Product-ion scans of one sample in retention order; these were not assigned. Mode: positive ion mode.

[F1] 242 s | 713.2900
120.0798 = 134
135.0423 = 97
180.0659 = 99
194.1149 = 80
217.1322 = 74
248.0895 = 383
249.0891 = 133
249.1111 = 80
342.1261 = 93
347.0920 = 81
348.1043 = 84
423.2993 = 108
472.2051 = 97
473.1810 = 74
479.1429 = 115
484.2738 = 74
491.2505 = 89
513.1342 = 108
519.1426 = 89
548.2175 = 89
555.1415 = 74
627.1662 = 89
650.2467 = 74
652.2193 = 85
658.2436 = 74
681.2310 = 76
694.1904 = 106
713.2811 = 9999

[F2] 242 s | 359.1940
84.0843 = 1344
161.1042 = 1344
202.1416 = 2224
212.1430 = 8081
222.1168 = 1322
230.8756 = 2213
244.0582 = 1394
272.1499 = 1311
280.2620 = 4955
294.2404 = 2375
296.2567 = 2588
298.2748 = 3945
315.1813 = 4467
316.1103 = 2300
317.2253 = 2876
318.0622 = 3078
326.2697 = 7075
327.2046 = 3725
340.2428 = 1446
341.0266 = 1393
341.2063 = 1743
342.2675 = 2358
342.2995 = 9382
343.1926 = 1991
343.2887 = 3543
344.2809 = 9999
359.1913 = 5106

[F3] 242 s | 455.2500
123.1159 = 1972
135.0529 = 1814
147.1169 = 2126
221.1175 = 2049
253.1535 = 1905
259.1395 = 2144
262.1113 = 5317
265.1581 = 2527
283.1676 = 3193
297.1628 = 2709
299.1662 = 1958
310.1037 = 2176
327.1934 = 2542
336.0479 = 2099
343.1946 = 2013
370.1100 = 2002
383.1184 = 1829
391.2609 = 2350
436.1537 = 2003
437.2674 = 9999
437.3018 = 2698
438.2733 = 4797
439.2332 = 1835
439.2784 = 7832
439.3098 = 2200

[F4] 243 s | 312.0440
168.0814 = 8484
182.0926 = 3018
199.1076 = 1940
199.1448 = 2329
210.0902 = 3182
226.1303 = 2083
252.1738 = 9999
266.1896 = 6152
267.1888 = 1974
267.2071 = 2193
272.0365 = 1766
273.0408 = 2082
273.0765 = 1720
293.1533 = 2153
293.1921 = 5008
294.1890 = 1961
294.2406 = 2071
295.0581 = 1873
295.1697 = 1655
295.2104 = 2467
296.2082 = 2005

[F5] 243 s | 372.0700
178.0511 = 625
244.1941 = 1197
260.1251 = 1082
271.2173 = 1332
272.0546 = 558
288.0837 = 1140
288.1213 = 722
289.0896 = 485
290.0647 = 1535
291.0637 = 477
300.0488 = 611
300.1853 = 726
301.1912 = 1484
312.2516 = 745
316.1182 = 1996
318.0621 = 9999
319.0645 = 1248
325.1387 = 622
343.0813 = 461
346.1266 = 1508
353.2113 = 472
356.1100 = 920
357.0707 = 501
357.2188 = 1878
358.1252 = 974
358.1437 = 532
367.0781 = 764

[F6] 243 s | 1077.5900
85.0303 = 327
117.0334 = 387
143.0921 = 252
145.0289 = 3122
177.0548 = 9999
178.0589 = 1087
253.1935 = 1225
271.2037 = 987
321.0946 = 1339
322.0970 = 306
339.1017 = 632
339.1175 = 331
395.2999 = 337
411.2739 = 267
413.3029 = 876
575.3406 = 367
576.3553 = 297
579.3192 = 327
663.3739 = 256
703.4027 = 360
719.3880 = 639
719.4199 = 375
720.3978 = 275
721.4108 = 1512
722.4177 = 877
723.4399 = 255
739.4302 = 755
740.4290 = 322

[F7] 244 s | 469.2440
95.0495 = 1251
145.0959 = 1235
180.0980 = 1471
300.1228 = 6884
301.1119 = 1473
309.1584 = 9383
310.1628 = 2955
321.1846 = 3851
322.1850 = 1746
337.1568 = 4685
338.1622 = 1266
341.1034 = 1452
353.2227 = 3322
355.1597 = 1589
409.2544 = 9999
410.2595 = 2515
435.2540 = 1867
436.1840 = 1295
440.0781 = 1208
440.1882 = 1419
440.2117 = 1444
451.2196 = 1288
451.2453 = 2273
451.2894 = 1890
452.2337 = 2155
453.2472 = 2004
453.2670 = 3682
454.2654 = 1273

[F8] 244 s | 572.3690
86.0972 = 898
107.0871 = 724
132.0788 = 767
147.1184 = 1686
159.0941 = 2040
170.0607 = 1319
195.0768 = 890
197.1320 = 778
241.0862 = 835
248.0886 = 1088
253.1972 = 6967
259.0921 = 1211
271.2057 = 3178
272.1760 = 1097
329.1909 = 2065
346.2163 = 1197
433.2535 = 1500
452.1172 = 9999
453.1180 = 1933
454.1191 = 728
472.1940 = 1193
513.2104 = 849
517.2998 = 1276
524.1904 = 713
530.1102 = 961
541.2076 = 705
555.2717 = 1203
572.3684 = 1676

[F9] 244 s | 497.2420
86.0978 = 5016
181.0137 = 3358
243.0990 = 3246
248.0928 = 3914
257.1931 = 3517
314.0975 = 3729
324.0913 = 3280
341.1907 = 4064
369.1356 = 3435
380.7156 = 3857
384.1075 = 3755
437.2610 = 5814
455.1516 = 5195
463.0944 = 3327
478.2376 = 3331
479.1959 = 7217
479.2649 = 3653
479.2997 = 7128
480.1645 = 7340
480.2878 = 5551
481.2700 = 7679
482.1863 = 9880
482.2498 = 9999
482.3148 = 6441

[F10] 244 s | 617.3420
86.0932 = 109
120.0804 = 170
154.0846 = 115
170.0616 = 232
275.0688 = 161
292.1960 = 126
346.1276 = 189
360.1025 = 116
360.1262 = 121
374.1257 = 129
391.0780 = 2280
417.0543 = 324
449.0865 = 157
459.2076 = 105
475.0601 = 495
506.2594 = 177
555.1889 = 205
556.3387 = 148
557.1701 = 117
575.1868 = 140
576.1304 = 147
576.2159 = 113
588.1456 = 2468
599.2148 = 127
600.1948 = 192
601.1766 = 104
617.3503 = 9999

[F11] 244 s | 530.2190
86.0963 = 337
120.0796 = 247
160.1336 = 233
199.1853 = 207
233.1637 = 267
290.0674 = 341
300.0519 = 223
307.2015 = 258
318.0608 = 6303
330.1318 = 441
340.1184 = 1898
346.1312 = 689
356.1109 = 696
358.1279 = 4343
372.1115 = 229
374.1233 = 9999
375.1336 = 287
376.1374 = 1507
402.1107 = 236
403.1858 = 582
430.2719 = 309
445.1960 = 403
512.3603 = 296
514.2562 = 257

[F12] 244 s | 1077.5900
145.0266 = 3342
146.0300 = 781
154.0863 = 1380
177.0550 = 9999
253.1856 = 1102
253.2033 = 2964
271.2140 = 1295
321.0963 = 3479
325.1105 = 923
360.2693 = 2164
395.2996 = 817
441.0943 = 1498
510.0643 = 875
575.3353 = 864
579.3191 = 831
589.1145 = 1005
589.1439 = 1186
591.0916 = 740
641.0657 = 922
641.1295 = 864
653.1825 = 864
720.1633 = 1280
721.4203 = 854
739.4211 = 1166
752.2867 = 904
866.2983 = 767
1037.4763 = 752
1040.2570 = 799

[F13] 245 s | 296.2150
113.0942 = 232
133.1003 = 311
260.2359 = 210
268.2627 = 1366
278.2480 = 9999
279.2509 = 1952
280.2630 = 1093
281.2674 = 396

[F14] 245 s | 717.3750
133.1003 = 54
135.0423 = 102
199.1470 = 52
213.1573 = 128
251.1777 = 85
307.2020 = 65
325.1088 = 51
326.2426 = 51
359.2145 = 167
411.2948 = 58
439.1406 = 88
455.1626 = 60
522.1770 = 57
541.0902 = 63
564.1132 = 58
687.2440 = 51
699.4600 = 53
701.3914 = 66
717.3663 = 9999

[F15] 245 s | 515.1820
86.0978 = 2453
132.1018 = 1557
147.1147 = 1681
170.0578 = 1894
215.0787 = 2197
228.1537 = 1573
261.2221 = 2175
288.0482 = 9999
289.0484 = 1596
290.0708 = 1445
328.0431 = 1626
335.2586 = 1579
338.1031 = 1431
342.0608 = 1688
356.1119 = 9816
357.1190 = 1704
357.2511 = 1237
384.1032 = 5464
390.0976 = 1298
401.1943 = 1270
408.1024 = 1891
454.2341 = 1269
482.1395 = 1484
482.1661 = 1277
497.2716 = 1256
498.2473 = 1233
498.3396 = 1504

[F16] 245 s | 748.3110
86.0964 = 629
278.0971 = 6684
279.1010 = 1242
305.1197 = 595
332.1433 = 518
333.1524 = 2085
350.1590 = 1256
351.1614 = 9999
352.1333 = 795
352.1629 = 1501
370.1153 = 530
384.1451 = 1776
406.1863 = 590
421.1442 = 543
424.1845 = 740
425.1985 = 1756
459.2055 = 530
477.2545 = 673
567.2614 = 509
568.1843 = 554
576.1968 = 629
587.2474 = 1950
588.2615 = 587
589.2576 = 712
598.2402 = 815
700.2084 = 520
717.2343 = 514
748.3184 = 870

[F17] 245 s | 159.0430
130.0649 = 2426
131.0677 = 3642
131.0808 = 2984
131.0884 = 3126
132.0766 = 2739
132.0887 = 3836
142.0604 = 3833
144.0676 = 4838
144.0860 = 3919
145.0531 = 3800
145.0651 = 9999
145.0746 = 2533
157.0743 = 4064
157.0919 = 2188
159.0429 = 3279

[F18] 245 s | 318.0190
178.0512 = 1637
203.0689 = 1540
234.0463 = 1446
235.0240 = 2212
247.0859 = 1347
253.2354 = 1289
265.1531 = 1592
267.1122 = 1267
272.0573 = 2005
273.0610 = 1369
277.0465 = 1799
277.0841 = 1523
278.1343 = 1251
279.0937 = 4991
284.0538 = 1905
290.0659 = 9999
299.1414 = 2029
300.0497 = 3462
301.1813 = 2363

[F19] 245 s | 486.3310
86.0974 = 2660
97.0653 = 2700
208.1338 = 3348
216.1008 = 2950
250.1059 = 3344
297.1121 = 3060
300.0820 = 3060
315.1530 = 3254
328.0823 = 9900
330.0452 = 3344
333.1649 = 2398
355.1292 = 3490
374.1207 = 9306
402.1279 = 2315
413.1712 = 6129
443.2511 = 3170
451.2464 = 4264
453.2621 = 3377
467.3197 = 2211
468.2454 = 5350
469.2481 = 9999
471.2626 = 7592

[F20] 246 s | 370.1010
211.0484 = 2964
239.0439 = 6059
239.9047 = 1943
257.0558 = 2401
273.0245 = 1772
290.0623 = 1817
291.0580 = 1905
314.0728 = 2951
318.0607 = 5751
324.1347 = 9452
325.1364 = 2051
328.2184 = 1736
329.2099 = 1795
332.0762 = 3491
346.1271 = 7826
351.1115 = 1824
351.1966 = 2632
353.2098 = 9999
355.0655 = 3352
355.0926 = 1889
356.1158 = 3515

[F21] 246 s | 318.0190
165.0316 = 1764
178.0513 = 2277
203.0700 = 2533
204.0697 = 1687
215.1219 = 3070
233.1051 = 1696
234.0267 = 1703
235.0196 = 2242
235.0325 = 1632
236.9788 = 1976
249.1126 = 1639
271.2427 = 1641
276.1456 = 1790
277.0216 = 2010
277.0930 = 2523
279.0891 = 9999
281.1577 = 1964
290.0690 = 9131
291.0682 = 3542
299.0605 = 1926
299.2401 = 2488
300.0533 = 3403
301.0649 = 1878

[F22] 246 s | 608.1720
86.0955 = 2972
180.0673 = 2237
257.1853 = 2164
331.2241 = 2729
351.0476 = 3438
353.0597 = 2159
377.0647 = 2269
379.0805 = 3304
381.0596 = 2161
389.0667 = 3302
393.1082 = 2356
395.2970 = 2168
406.0598 = 2958
407.0740 = 4027
435.0663 = 2620
437.0867 = 4590
451.1004 = 2891
463.0621 = 7386
464.0724 = 2858
479.2742 = 3038
495.0917 = 3177
515.2170 = 4857
589.3934 = 3026
590.1670 = 9999
590.3015 = 2953
591.1625 = 4631

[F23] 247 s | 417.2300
183.1145 = 476
211.1489 = 549
247.1570 = 323
257.1894 = 665
293.2269 = 332
303.2087 = 693
317.2092 = 798
321.2216 = 1729
339.2307 = 1432
340.2386 = 517
357.2421 = 9999
358.2462 = 2329
375.2533 = 536
381.2448 = 839
399.2512 = 1199
400.2623 = 550
401.2445 = 517

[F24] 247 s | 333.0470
241.0494 = 1307
247.0830 = 710
252.0373 = 746
253.0545 = 1361
253.0845 = 776
255.0684 = 1323
259.0888 = 1274
262.1443 = 704
276.9643 = 1293
287.0831 = 9999
288.0782 = 992
289.0492 = 862
292.0247 = 774
292.0578 = 774
293.0791 = 955
293.0984 = 882
294.0942 = 765
295.0981 = 1620
303.0840 = 992
305.0855 = 2235
315.0758 = 5346
316.0892 = 1501

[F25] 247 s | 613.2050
159.0910 = 669
321.0658 = 551
324.1335 = 547
367.1018 = 579
384.1483 = 818
391.2455 = 558
392.0977 = 596
404.2281 = 622
422.0888 = 540
454.1304 = 582
454.2516 = 2140
457.1574 = 951
523.1694 = 591
549.0742 = 577
556.1636 = 544
568.2477 = 652
573.2439 = 543
575.0903 = 722
595.2037 = 939
595.3921 = 713
596.1650 = 547
596.2753 = 540
596.3615 = 646
596.4877 = 884
597.2031 = 820
597.2534 = 552
597.2846 = 745
613.2087 = 9999

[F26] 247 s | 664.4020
70.0641 = 1706
86.0972 = 1528
120.0802 = 3589
160.1347 = 1201
194.1192 = 950
211.1452 = 1472
217.1340 = 2008
233.1651 = 2776
245.1288 = 1457
257.1865 = 9999
258.1894 = 2148
261.1658 = 682
328.0843 = 727
340.2072 = 676
341.1828 = 694
357.2506 = 848
358.2153 = 1313
404.2548 = 1622
405.2596 = 1338
408.1029 = 810
417.2587 = 851
436.1001 = 757
474.1451 = 697
534.3824 = 1689
552.1143 = 2644
648.2291 = 1378
648.2990 = 698
664.4089 = 4450

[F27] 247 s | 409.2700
91.0538 = 970
111.0568 = 662
195.0576 = 803
236.0899 = 611
251.1162 = 1078
263.0811 = 761
279.1131 = 2269
335.1602 = 688
350.1518 = 677
351.1628 = 860
364.1177 = 654
367.1406 = 628
368.1565 = 893
368.1800 = 1444
369.1644 = 9999
369.1807 = 4442
370.1552 = 621
370.1737 = 3212
371.1468 = 824
371.1709 = 1043
374.1034 = 1832
390.1495 = 676
391.2569 = 672
392.1109 = 4644
393.1149 = 991
394.1391 = 586

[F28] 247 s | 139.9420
59.9319 = 597
66.0481 = 472
85.9230 = 770
98.8842 = 1988
98.9624 = 5115
100.9468 = 365
100.9596 = 2220
100.9772 = 597
101.0359 = 597
101.0488 = 494
102.0092 = 493
102.0195 = 1035
113.8647 = 398
115.0532 = 9999
116.0582 = 2166
116.0666 = 2643
116.9724 = 1367
120.0267 = 2311
121.0504 = 422
125.0259 = 2311
126.0198 = 1118
128.0597 = 1616
129.0673 = 1218
138.0340 = 1516

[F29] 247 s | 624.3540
152.0558 = 3079
154.0850 = 2332
180.0627 = 2022
248.0898 = 2046
311.1051 = 2165
323.1024 = 2691
345.2422 = 3519
353.0731 = 2038
383.1042 = 2088
427.0846 = 3438
445.1581 = 2130
450.3080 = 9999
451.3129 = 3515
454.0758 = 3779
463.0706 = 2469
481.2203 = 3182
558.1280 = 2152
565.1628 = 2057
583.2808 = 2302
591.2175 = 2189
595.1963 = 2308
605.3303 = 3229
607.2398 = 2009
608.2312 = 3995
609.1918 = 2503
609.3018 = 2055

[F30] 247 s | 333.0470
232.2034 = 3243
247.1346 = 2686
252.0285 = 3494
253.0430 = 2890
254.0304 = 2744
261.0382 = 4222
263.1369 = 2670
276.9654 = 9999
277.0518 = 2809
277.9695 = 3450
287.0833 = 4855
292.0233 = 3169
292.1001 = 3099
294.0811 = 5770
294.1019 = 6217
295.0981 = 4279
302.1804 = 2942
305.0863 = 3742
315.1898 = 2657
316.0803 = 4142

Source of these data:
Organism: Lecanicillium psalliotae
Instrument: Xevo TQ MS
Sample: strain: H35; medium: oats
Study: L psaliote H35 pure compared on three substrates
